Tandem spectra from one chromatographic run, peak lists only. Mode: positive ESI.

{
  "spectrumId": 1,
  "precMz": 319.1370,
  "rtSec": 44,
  "peak_list": [[125.1333, 2], [140.0647, 2], [149.0891, 2], [170.9148, 2], [179.1378, 1], [181.0417, 2], [210.9980, 3], [217.1271, 4], [231.2393, 3], [236.1814, 4], [245.0408, 5], [261.1220, 2], [262.1321, 2], [275.0171, 2], [275.1097, 4], [275.9538, 2], [303.1387, 6], [314.9994, 2], [317.1103, 3], [317.2333, 3], [319.1379, 100]]
}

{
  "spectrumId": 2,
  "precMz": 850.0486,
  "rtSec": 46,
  "peak_list": [[243.9392, 5], [245.9376, 11], [246.9196, 4], [266.9281, 4], [319.9376, 4], [543.9667, 3], [563.9863, 4], [675.9898, 10], [676.9888, 3], [693.9992, 3], [808.0007, 100], [809.0062, 15], [850.0435, 8]]
}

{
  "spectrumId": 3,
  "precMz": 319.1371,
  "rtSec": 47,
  "peak_list": [[89.0598, 4], [109.1050, 3], [129.0590, 5], [151.0081, 3], [167.0191, 6], [189.1241, 3], [205.0392, 4], [210.9960, 4], [229.0066, 3], [239.0456, 3], [252.0089, 4], [261.1372, 13], [263.0401, 3], [263.7572, 4], [267.8742, 5], [271.0206, 4], [297.1035, 4], [299.1648, 3], [302.1595, 4], [303.1426, 4], [317.2185, 12], [319.1376, 100]]
}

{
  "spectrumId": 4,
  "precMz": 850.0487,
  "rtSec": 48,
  "peak_list": [[245.9377, 10], [246.9241, 3], [451.9475, 4], [563.9645, 4], [655.9821, 4], [675.9808, 10], [808.0010, 100], [809.0067, 21], [850.0496, 12]]
}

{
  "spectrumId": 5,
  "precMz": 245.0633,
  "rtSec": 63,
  "peak_list": [[95.0837, 6], [123.1174, 7], [129.0706, 9], [131.0025, 12], [136.9316, 12], [145.1059, 12], [151.0097, 12], [162.9882, 9], [185.0101, 6], [187.0592, 16], [197.0174, 8], [197.9945, 13], [202.1591, 12], [202.2108, 9], [205.0426, 20], [207.0570, 10], [212.0107, 9], [213.0234, 10], [215.9345, 5], [226.1298, 7], [226.1812, 13], [245.0629, 100]]
}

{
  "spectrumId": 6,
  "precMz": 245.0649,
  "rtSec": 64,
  "peak_list": [[95.0816, 5], [104.0967, 6], [109.1023, 5], [115.0391, 2], [133.1026, 4], [135.0124, 4], [167.0844, 5], [171.0686, 5], [181.1511, 4], [191.1466, 3], [191.1790, 4], [195.8300, 8], [198.9959, 4], [203.1175, 6], [209.9329, 4], [210.1238, 6], [211.1487, 4], [223.0784, 7], [226.1683, 16], [227.1692, 6], [243.0830, 4], [245.0649, 100]]
}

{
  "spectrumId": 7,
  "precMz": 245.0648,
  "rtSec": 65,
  "peak_list": [[81.0716, 7], [82.0125, 7], [82.0722, 8], [84.9589, 8], [95.9656, 5], [115.9857, 10], [131.9757, 6], [133.9763, 3], [135.0743, 9], [143.0862, 8], [152.9500, 7], [159.1075, 6], [191.0625, 3], [194.9434, 6], [209.1552, 7], [223.0529, 5], [226.1810, 15], [230.1613, 5], [245.0653, 100]]
}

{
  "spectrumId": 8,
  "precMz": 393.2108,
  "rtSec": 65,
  "peak_list": [[85.1029, 8], [113.1116, 6], [114.1313, 6], [120.9641, 8], [149.0243, 28], [167.0337, 16], [174.9791, 5], [209.0217, 6], [274.0046, 5], [284.0269, 4], [286.9772, 4], [291.1069, 4], [305.0714, 8], [307.1133, 6], [313.1952, 6], [325.1444, 6], [329.1790, 12], [347.1347, 8], [348.1878, 11], [361.2129, 5], [365.2058, 4], [393.2112, 100]]
}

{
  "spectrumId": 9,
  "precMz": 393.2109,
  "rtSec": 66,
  "peak_list": [[122.0331, 6], [138.9807, 7], [149.0221, 27], [150.0270, 5], [163.0296, 5], [167.0190, 6], [225.0693, 5], [244.9281, 5], [259.0883, 9], [271.0146, 6], [290.8743, 6], [299.0586, 5], [309.0453, 8], [315.0545, 5], [327.1711, 6], [329.1701, 5], [341.2406, 6], [347.1652, 7], [363.3728, 6], [365.1941, 9], [372.9064, 7], [393.2103, 100]]
}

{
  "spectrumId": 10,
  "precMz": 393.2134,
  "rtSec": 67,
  "peak_list": [[111.0397, 6], [114.0897, 17], [136.0756, 11], [138.9876, 8], [149.0241, 50], [150.0263, 12], [172.9391, 6], [174.1008, 6], [180.0880, 11], [206.0247, 10], [243.0945, 7], [277.0854, 9], [279.0180, 11], [281.0629, 8], [313.1992, 7], [325.1480, 7], [330.1765, 6], [330.9724, 9], [347.1414, 9], [347.1848, 27], [361.2963, 9], [393.2099, 100]]
}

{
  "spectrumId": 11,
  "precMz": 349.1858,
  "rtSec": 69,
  "peak_list": [[83.0466, 7], [130.0775, 10], [148.8998, 7], [151.1497, 7], [167.0655, 9], [193.0393, 11], [201.0441, 7], [227.1809, 7], [236.9746, 9], [252.0898, 9], [257.9725, 7], [316.2364, 11], [344.0096, 10], [347.0615, 8], [347.1266, 6], [349.1820, 100]]
}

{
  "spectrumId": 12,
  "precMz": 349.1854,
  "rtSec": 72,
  "peak_list": [[140.0640, 6], [149.0959, 5], [207.0556, 5], [210.8838, 5], [215.0703, 6], [227.1947, 11], [230.8863, 5], [234.9261, 4], [235.0486, 6], [249.1483, 5], [251.0887, 4], [251.9482, 5], [269.2036, 6], [271.0043, 5], [278.2001, 6], [278.8959, 4], [301.2271, 7], [302.0569, 3], [313.2735, 3], [327.0415, 6], [332.9510, 3], [349.1855, 100]]
}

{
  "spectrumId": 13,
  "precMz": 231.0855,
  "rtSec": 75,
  "peak_list": [[118.9436, 18], [140.9851, 14], [152.9025, 18], [153.0895, 12], [154.0658, 10], [157.1036, 19], [159.0440, 21], [162.9705, 16], [167.1394, 13], [183.9606, 22], [204.9408, 18], [212.1667, 15], [225.9715, 9], [229.2360, 14], [231.0847, 100]]
}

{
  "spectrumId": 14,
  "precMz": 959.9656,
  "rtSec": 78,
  "peak_list": [[161.9745, 12], [211.9679, 13], [225.0562, 14], [245.9364, 13], [269.9620, 13], [280.9200, 12], [290.9528, 11], [300.8356, 15], [344.0532, 17], [364.9434, 13], [397.8829, 12], [472.1881, 19], [507.0556, 13], [558.8373, 12], [601.9520, 11], [629.0366, 11], [644.9854, 11], [737.8245, 13], [872.6961, 12], [940.9993, 15], [950.0231, 13], [957.9937, 100]]
}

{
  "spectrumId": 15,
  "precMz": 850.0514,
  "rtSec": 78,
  "peak_list": [[245.9369, 6], [246.9214, 4], [431.9470, 3], [543.9582, 3], [675.9785, 5], [808.0012, 100], [809.0045, 15], [850.0461, 12]]
}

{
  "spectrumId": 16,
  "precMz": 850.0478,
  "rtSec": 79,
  "peak_list": [[185.9496, 4], [227.9261, 4], [234.9674, 3], [245.9368, 6], [655.9750, 3], [675.9786, 8], [808.0008, 100], [809.0060, 19], [810.0113, 3], [850.0536, 14]]
}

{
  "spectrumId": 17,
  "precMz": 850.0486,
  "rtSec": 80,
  "peak_list": [[245.9372, 9], [246.9219, 4], [543.9630, 7], [675.9766, 9], [808.0021, 100], [809.0045, 17], [810.0209, 5], [850.0535, 14]]
}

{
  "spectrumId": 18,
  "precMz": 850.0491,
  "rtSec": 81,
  "peak_list": [[245.9391, 4], [299.9266, 3], [583.9742, 3], [675.9864, 7], [808.0009, 100], [809.0010, 15], [850.0516, 14]]
}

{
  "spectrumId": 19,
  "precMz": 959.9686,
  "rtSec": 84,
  "peak_list": [[167.9397, 14], [180.0974, 11], [223.0972, 12], [263.9578, 14], [331.9095, 14], [335.8996, 12], [357.9108, 19], [359.9597, 14], [471.2131, 10], [565.9988, 12], [687.1642, 13], [727.4836, 11], [806.9194, 12], [825.9637, 12], [826.0092, 11], [848.9306, 22], [888.9783, 11], [903.0104, 14], [916.8129, 12], [921.9821, 10], [940.9849, 11], [957.9860, 100]]
}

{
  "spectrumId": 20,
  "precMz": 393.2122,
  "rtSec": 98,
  "peak_list": [[149.0256, 12], [154.9793, 7], [164.9155, 6], [167.0306, 6], [235.0483, 8], [258.9026, 7], [279.1079, 6], [312.1736, 8], [327.1467, 3], [335.1436, 9], [347.1921, 12], [393.2134, 100]]
}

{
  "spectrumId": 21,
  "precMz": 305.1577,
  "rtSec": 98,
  "peak_list": [[87.0418, 7], [107.0732, 13], [113.0571, 16], [162.0551, 10], [196.0113, 5], [201.0013, 8], [201.0408, 9], [238.8745, 9], [248.8264, 6], [257.0426, 6], [259.9611, 11], [280.9298, 11], [285.2833, 16], [303.0895, 6], [305.1604, 100]]
}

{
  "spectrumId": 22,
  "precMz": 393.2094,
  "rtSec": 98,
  "peak_list": [[116.9796, 5], [121.0314, 5], [133.9685, 6], [149.0245, 17], [150.0229, 5], [152.9582, 4], [167.0304, 7], [202.0506, 5], [205.0871, 6], [237.9696, 7], [255.0450, 6], [295.1095, 6], [307.9005, 6], [311.1641, 6], [327.1653, 4], [332.0625, 6], [335.7691, 5], [345.0393, 4], [347.1838, 6], [365.1812, 6], [390.2264, 6], [393.2089, 100]]
}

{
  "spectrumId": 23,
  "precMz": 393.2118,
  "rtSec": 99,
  "peak_list": [[145.0217, 7], [149.0235, 44], [150.0278, 4], [151.0265, 7], [151.1827, 5], [155.0804, 5], [163.0064, 5], [163.0361, 6], [167.0146, 5], [167.0326, 6], [198.9781, 5], [206.0705, 6], [227.2107, 5], [244.0543, 5], [295.1062, 5], [296.1142, 5], [336.8729, 7], [362.8793, 4], [365.1958, 4], [373.0542, 5], [382.3965, 5], [393.2124, 100]]
}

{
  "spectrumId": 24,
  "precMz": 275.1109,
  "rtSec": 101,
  "peak_list": [[95.0837, 2], [99.9876, 7], [111.1135, 3], [153.0688, 3], [156.0570, 3], [163.0776, 2], [170.1101, 2], [171.1357, 5], [182.0392, 2], [188.9727, 2], [205.0381, 3], [229.9960, 10], [233.1561, 3], [239.0837, 2], [244.9357, 2], [253.0081, 4], [257.1021, 3], [257.9690, 3], [259.1233, 5], [271.8924, 2], [273.1635, 2], [275.1109, 100]]
}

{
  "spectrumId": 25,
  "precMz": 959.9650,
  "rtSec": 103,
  "peak_list": [[157.0848, 9], [240.9485, 9], [250.9173, 10], [289.9504, 16], [325.9351, 11], [335.9095, 9], [352.8018, 15], [352.8980, 11], [353.9226, 13], [390.9561, 12], [499.0070, 13], [507.4977, 15], [558.8536, 9], [560.8805, 11], [655.9636, 10], [686.8795, 9], [738.5358, 11], [821.0029, 11], [881.6911, 11], [940.9755, 12], [957.9927, 100], [958.4166, 10]]
}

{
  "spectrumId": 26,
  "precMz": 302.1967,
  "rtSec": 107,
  "peak_list": [[89.0565, 19], [102.0911, 75], [123.1150, 33], [124.1201, 17], [130.0615, 16], [131.0637, 23], [135.1161, 16], [149.0532, 17], [160.1210, 25], [162.9066, 10], [163.9338, 14], [164.9838, 7], [205.0346, 10], [234.0046, 13], [256.0323, 11], [259.9993, 9], [260.9971, 17], [265.1635, 19], [266.9507, 17], [283.1736, 50], [284.1732, 13], [302.1989, 100]]
}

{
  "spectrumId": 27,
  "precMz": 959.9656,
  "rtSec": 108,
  "peak_list": [[98.0221, 18], [154.0079, 12], [164.9199, 11], [176.9719, 13], [228.9128, 18], [234.9209, 11], [250.9134, 17], [276.0415, 16], [319.9387, 17], [322.9345, 12], [375.9277, 13], [471.8554, 17], [484.8269, 13], [560.7227, 16], [581.9259, 10], [701.4441, 11], [713.9470, 16], [843.7921, 14], [843.8321, 11], [846.9689, 11], [957.9949, 100], [959.9553, 10]]
}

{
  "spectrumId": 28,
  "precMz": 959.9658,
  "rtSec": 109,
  "peak_list": [[208.9725, 13], [229.9250, 19], [267.0260, 22], [270.9577, 20], [314.9106, 11], [329.9752, 13], [345.9204, 12], [353.0536, 14], [418.7163, 11], [481.9298, 14], [522.9905, 18], [637.6598, 12], [657.9604, 10], [757.7736, 12], [780.7079, 14], [825.9893, 21], [854.9152, 13], [897.2992, 13], [940.9733, 10], [957.9351, 10], [957.9951, 100], [959.9797, 13]]
}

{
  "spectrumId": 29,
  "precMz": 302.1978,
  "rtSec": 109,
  "peak_list": [[89.0569, 3], [102.0893, 25], [123.1159, 7], [133.0788, 12], [164.1504, 9], [169.0476, 7], [178.1048, 9], [187.9249, 5], [206.2457, 8], [209.0498, 9], [214.0535, 8], [225.0715, 11], [227.0666, 11], [227.9275, 9], [228.2042, 9], [256.1623, 6], [259.9980, 7], [263.8977, 5], [279.1066, 5], [283.1701, 10], [296.9514, 8], [302.1937, 100]]
}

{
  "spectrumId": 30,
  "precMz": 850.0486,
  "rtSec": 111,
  "peak_list": [[245.9365, 9], [246.9193, 3], [431.9452, 4], [543.9647, 3], [675.9820, 4], [807.9995, 100], [809.0010, 13], [810.0310, 3], [850.0522, 14]]
}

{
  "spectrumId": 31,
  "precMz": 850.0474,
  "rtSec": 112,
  "peak_list": [[243.9412, 3], [245.9385, 4], [246.9206, 6], [563.9674, 3], [675.9783, 6], [808.0014, 100], [809.0035, 11], [850.0433, 14]]
}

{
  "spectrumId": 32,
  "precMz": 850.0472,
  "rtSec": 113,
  "peak_list": [[245.9384, 7], [248.9184, 4], [563.9718, 5], [675.9800, 9], [808.0034, 100], [808.9999, 22], [850.0511, 14]]
}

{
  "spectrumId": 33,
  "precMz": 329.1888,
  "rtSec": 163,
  "peak_list": [[87.0468, 3], [89.0600, 100], [90.0629, 8], [133.0858, 41], [134.0920, 4], [144.0772, 26], [166.0902, 22], [173.0772, 7], [177.1118, 29], [188.1003, 5], [191.0720, 3], [193.0639, 3], [221.1391, 12], [283.1748, 8]]
}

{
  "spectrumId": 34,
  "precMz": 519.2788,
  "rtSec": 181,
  "peak_list": [[80.0543, 4], [87.0430, 5], [89.0596, 23], [90.0634, 1], [102.0678, 6], [103.0393, 1], [107.0697, 1], [111.0729, 1], [117.0913, 1], [124.0812, 6], [133.0861, 22], [134.0901, 2], [144.0775, 3], [146.0953, 3], [155.1003, 4], [164.1045, 1], [166.0897, 2], [168.1099, 1], [175.0959, 1], [177.1127, 10], [221.1387, 1], [519.2784, 100]]
}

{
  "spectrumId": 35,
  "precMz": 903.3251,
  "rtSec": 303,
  "peak_list": [[149.0231, 40], [193.0503, 32], [385.0907, 16], [386.0966, 3], [533.1042, 4], [577.1348, 100], [578.1390, 29], [579.1389, 9]]
}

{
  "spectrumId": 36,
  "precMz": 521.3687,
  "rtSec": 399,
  "peak_list": [[89.0588, 5], [255.2329, 100], [256.2359, 12], [283.2629, 11]]
}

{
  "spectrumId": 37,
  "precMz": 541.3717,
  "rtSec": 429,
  "peak_list": [[283.2640, 2], [541.3718, 100]]
}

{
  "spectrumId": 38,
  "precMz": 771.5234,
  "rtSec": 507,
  "peak_list": [[87.0446, 3], [89.0565, 2], [133.0876, 3], [171.1336, 3], [175.1334, 4], [177.1127, 2], [227.2027, 8], [228.2034, 3], [228.9968, 2], [233.1797, 2], [311.2937, 12], [312.3018, 3], [353.3400, 2], [457.2804, 2], [545.3321, 15], [546.3306, 7], [573.3516, 4], [767.5671, 2], [768.5842, 5], [769.5295, 3], [769.5844, 4], [771.5224, 100]]
}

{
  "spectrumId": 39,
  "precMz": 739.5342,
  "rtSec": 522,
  "peak_list": [[171.1386, 3], [172.1406, 1], [199.1693, 1], [227.2010, 8], [228.2046, 3], [229.2066, 1], [255.2325, 1], [283.2631, 2], [284.2694, 1], [309.2800, 2], [310.2834, 1], [311.2939, 1], [457.2781, 1], [595.4144, 1], [735.5766, 1], [736.5900, 3], [737.5937, 2], [739.5339, 100]]
}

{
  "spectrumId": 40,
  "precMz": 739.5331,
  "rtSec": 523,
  "peak_list": [[133.0876, 1], [171.1387, 3], [172.1423, 1], [199.1678, 2], [227.2013, 21], [228.2055, 5], [255.2321, 2], [256.2363, 1], [283.2644, 6], [284.2672, 1], [307.2654, 1], [309.2803, 2], [310.2820, 1], [311.2929, 2], [312.2989, 1], [457.2767, 1], [736.5919, 7], [737.5975, 2], [739.5336, 100]]
}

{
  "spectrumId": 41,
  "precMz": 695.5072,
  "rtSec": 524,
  "peak_list": [[171.1386, 2], [172.1412, 1], [199.1708, 1], [227.2012, 13], [228.2047, 5], [255.2306, 1], [283.2636, 1], [284.2685, 1], [309.2832, 1], [311.2914, 1], [551.3913, 1], [691.5549, 1], [692.4614, 1], [692.5669, 3], [693.5656, 1], [695.5079, 100]]
}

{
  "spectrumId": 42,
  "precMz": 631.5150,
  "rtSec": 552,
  "peak_list": [[199.1702, 11], [227.2011, 97], [228.2055, 15], [255.2324, 100], [256.2366, 17], [283.2637, 10]]
}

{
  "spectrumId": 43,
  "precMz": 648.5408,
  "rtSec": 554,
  "peak_list": [[81.0702, 4], [87.0437, 3], [117.0922, 10], [137.1356, 3], [171.1379, 39], [172.1438, 4], [175.1320, 3], [179.1567, 3], [199.1676, 12], [227.2017, 100], [228.2062, 9], [231.0394, 5], [232.1343, 4], [249.9792, 3], [255.2333, 98], [256.2350, 25], [283.2682, 28], [311.2963, 47], [312.3009, 8], [641.3971, 5], [645.3969, 4], [648.5389, 23]]
}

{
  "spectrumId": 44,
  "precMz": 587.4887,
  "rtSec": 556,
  "peak_list": [[199.1678, 13], [227.2012, 94], [228.2039, 13], [250.0653, 4], [255.2328, 100], [256.2362, 19], [283.2631, 15], [284.2692, 3], [362.1889, 5], [418.2469, 7], [474.3159, 6], [530.3798, 9], [531.3798, 3]]
}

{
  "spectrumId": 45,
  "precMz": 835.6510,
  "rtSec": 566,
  "peak_list": [[227.2011, 99], [228.2049, 15], [255.2326, 73], [256.2354, 12], [283.2641, 100], [284.2674, 17]]
}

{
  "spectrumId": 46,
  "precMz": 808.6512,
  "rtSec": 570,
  "peak_list": [[199.1695, 14], [227.2017, 90], [228.2051, 14], [255.2333, 47], [256.2350, 9], [283.2642, 100], [284.2677, 24], [285.2689, 4], [311.2929, 15], [808.6513, 76]]
}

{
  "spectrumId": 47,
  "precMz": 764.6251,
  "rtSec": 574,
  "peak_list": [[199.1715, 17], [227.2019, 85], [228.2040, 18], [255.2323, 48], [256.2372, 10], [283.2635, 100], [284.2666, 30], [285.2682, 4], [311.2942, 13], [312.2992, 4], [764.6263, 70]]
}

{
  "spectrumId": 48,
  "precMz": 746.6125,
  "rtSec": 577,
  "peak_list": [[85.1028, 4], [87.0533, 3], [109.0970, 3], [135.0952, 4], [207.8349, 4], [227.2005, 100], [228.2051, 17], [245.1784, 3], [255.2252, 6], [256.2341, 4], [283.2610, 27], [284.2702, 5], [309.2792, 90], [310.2813, 15], [311.2889, 10], [312.2993, 3], [356.7576, 3], [371.3221, 4], [551.3914, 7], [743.5453, 4], [746.6168, 47]]
}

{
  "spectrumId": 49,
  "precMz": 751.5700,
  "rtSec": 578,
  "peak_list": [[227.1984, 2], [228.2043, 1], [283.2643, 1], [284.2737, 1], [747.5261, 1], [748.5562, 1], [748.6152, 1], [749.6339, 2], [751.5702, 100]]
}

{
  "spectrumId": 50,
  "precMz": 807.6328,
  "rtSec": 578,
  "peak_list": [[95.0860, 1], [215.1402, 1], [227.2011, 1], [255.2338, 2], [283.2629, 6], [284.2665, 3], [309.2745, 1], [310.2814, 2], [311.2980, 1], [312.2977, 1], [371.3221, 1], [525.3729, 1], [573.3516, 1], [803.5975, 1], [803.6545, 1], [804.5920, 1], [804.6501, 1], [804.6937, 2], [805.5416, 2], [805.6309, 1], [805.6896, 2], [807.6327, 100]]
}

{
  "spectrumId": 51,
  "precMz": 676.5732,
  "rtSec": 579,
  "peak_list": [[199.1658, 7], [227.2025, 100], [228.2025, 16], [255.2343, 49], [256.2394, 16], [283.2655, 86], [284.2707, 15], [285.2733, 5], [311.2930, 11], [312.3018, 4], [481.3512, 6], [676.5715, 21]]
}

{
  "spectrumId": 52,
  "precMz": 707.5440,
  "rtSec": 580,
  "peak_list": [[227.2022, 1], [228.2029, 1], [255.2314, 1], [283.2620, 1], [704.6063, 2], [705.6053, 1], [707.5439, 100]]
}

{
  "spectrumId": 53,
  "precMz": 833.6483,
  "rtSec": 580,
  "peak_list": [[87.0436, 1], [116.1149, 1], [227.2038, 1], [255.2345, 1], [297.2402, 1], [297.2850, 1], [309.2770, 1], [310.2809, 2], [397.7691, 1], [411.2632, 1], [421.2475, 1], [551.3846, 1], [552.4316, 1], [653.5531, 1], [824.5037, 1], [829.6010, 1], [830.6335, 1], [830.7034, 2], [831.0287, 1], [831.0806, 1], [831.6995, 1], [833.6493, 100]]
}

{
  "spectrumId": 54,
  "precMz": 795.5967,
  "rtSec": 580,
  "peak_list": [[115.0748, 2], [227.2041, 3], [228.2059, 2], [255.2302, 5], [309.2792, 3], [310.2859, 2], [431.2638, 2], [436.2398, 2], [510.2177, 2], [524.3671, 2], [535.2823, 2], [589.5392, 2], [736.0239, 2], [791.5588, 5], [791.8501, 2], [792.5259, 3], [792.6417, 5], [793.4963, 9], [793.5660, 3], [793.6591, 4], [794.0378, 2], [795.5937, 100]]
}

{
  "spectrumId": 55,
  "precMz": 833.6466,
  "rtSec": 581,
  "peak_list": [[213.1527, 1], [214.1382, 1], [227.2002, 1], [309.2769, 3], [310.2647, 1], [311.2902, 1], [551.3939, 2], [699.4655, 1], [829.5845, 1], [829.6309, 1], [829.6844, 1], [830.6292, 1], [830.6994, 2], [831.6368, 1], [833.6462, 100]]
}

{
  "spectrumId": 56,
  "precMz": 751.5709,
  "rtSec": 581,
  "peak_list": [[101.0692, 3], [111.1207, 1], [195.1221, 2], [227.2104, 2], [255.2315, 3], [277.2180, 2], [283.2644, 2], [295.1846, 1], [333.1766, 2], [633.5362, 1], [671.0305, 1], [742.3325, 1], [747.2181, 2], [747.4796, 1], [747.6183, 1], [748.5095, 4], [748.5719, 2], [748.6341, 2], [749.6449, 2], [749.9531, 2], [750.0161, 1], [751.5702, 100]]
}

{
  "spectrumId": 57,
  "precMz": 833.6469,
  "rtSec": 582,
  "peak_list": [[140.0475, 1], [191.1212, 1], [227.2041, 1], [228.2065, 1], [255.2318, 1], [283.2600, 1], [309.1881, 1], [309.2761, 4], [310.2820, 1], [311.3008, 1], [397.2391, 1], [406.3803, 1], [479.8064, 1], [551.3848, 2], [623.4156, 1], [637.3461, 1], [643.5476, 1], [829.6185, 1], [830.6284, 2], [831.5677, 1], [831.6324, 1], [833.6483, 100]]
}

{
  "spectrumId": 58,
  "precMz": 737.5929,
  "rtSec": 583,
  "peak_list": [[256.2313, 1], [283.2635, 2], [284.2675, 1], [727.4435, 1], [735.4846, 1], [737.5922, 100]]
}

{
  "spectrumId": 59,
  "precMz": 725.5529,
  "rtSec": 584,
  "peak_list": [[121.0989, 4], [147.1199, 3], [165.1654, 4], [227.2052, 4], [252.1558, 4], [283.2635, 3], [284.2663, 4], [311.2958, 5], [355.3150, 3], [383.1408, 4], [495.2657, 3], [496.2708, 5], [515.3478, 5], [551.3284, 4], [603.5583, 4], [663.4469, 5], [663.8676, 3], [664.4501, 5], [684.3488, 4], [685.4327, 4], [723.5655, 13], [725.5574, 100]]
}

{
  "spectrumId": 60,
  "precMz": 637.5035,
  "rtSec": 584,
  "peak_list": [[101.0626, 1], [125.0939, 1], [135.1180, 1], [165.1607, 1], [173.0875, 1], [223.0614, 1], [227.1963, 1], [283.2646, 1], [309.2831, 2], [312.3027, 1], [381.2531, 1], [437.4534, 1], [438.3183, 1], [464.0685, 1], [581.4747, 1], [617.8917, 1], [633.4990, 1], [634.3956, 1], [634.5180, 1], [634.8138, 1], [635.4695, 1], [637.5007, 100]]
}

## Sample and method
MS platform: maXis
Sample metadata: method: RP C18 LC-MS/MS positive, maXis qTOF; run type: blank
Title: AMG 500 antibiotics 09222016
